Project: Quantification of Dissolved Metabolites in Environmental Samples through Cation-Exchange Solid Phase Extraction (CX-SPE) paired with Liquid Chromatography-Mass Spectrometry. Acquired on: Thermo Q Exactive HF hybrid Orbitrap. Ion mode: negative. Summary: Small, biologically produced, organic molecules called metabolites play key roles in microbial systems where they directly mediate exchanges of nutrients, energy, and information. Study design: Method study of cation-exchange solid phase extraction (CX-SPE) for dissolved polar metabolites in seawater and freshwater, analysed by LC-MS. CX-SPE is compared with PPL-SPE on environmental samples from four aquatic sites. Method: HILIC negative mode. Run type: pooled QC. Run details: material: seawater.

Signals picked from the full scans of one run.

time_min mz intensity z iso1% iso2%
19.63 61.987 1.3e6 - - -
19.63 61.001 4.5e5 - - -
19.71 80.964 4.9e5 - - -
19.73 122.035 7.8e5 - - -
19.80 95.024 4.9e5 - - -
19.83 82.029 6.6e5 - - -
19.86 122.967 3.9e5 - - -
19.94 61.987 1.1e6 - - -
19.94 96.976 3.6e5 - - -
19.98 157.015 5.2e5 - - -
19.99 188.939 3.4e5 - - -
20.16 96.976 3.4e5 - - -
20.18 122.035 9.7e5 - - -
20.18 107.043 4.9e5 - - -
20.18 133.051 4.8e5 - - -
20.36 96.976 3.3e5 - - -
20.37 228.932 6.8e5 - - -
20.46 61.987 1.1e6 - - -
20.46 61.001 3.5e5 - - -
20.60 156.012 7.8e6 - - -
20.64 61.987 1.2e6 - - -
20.64 157.051 5.8e5 - - -
20.69 80.964 5.3e5 - - -
20.75 82.029 9.1e5 - - -
20.85 90.009 5.2e5 - - -
20.87 121.051 8.2e5 - - -
20.87 187.062 3.3e5 1 10 -
20.90 61.987 1.3e6 - - -
20.92 294.904 3.4e5 - - -
20.93 158.008 3.5e5 - - -
21.11 61.987 1.0e6 - - -
21.13 66.009 6.0e5 - - -
21.13 100.985 5.9e5 - - -
21.13 90.970 3.5e5 - - -
21.15 106.040 8.9e6 - - -
21.15 107.035 3.5e6 1 4 -
21.15 109.040 3.2e6 1 6 -
21.15 83.024 2.9e6 - - -
21.15 132.056 1.8e6 1 8 -
21.15 91.029 1.7e6 - - -
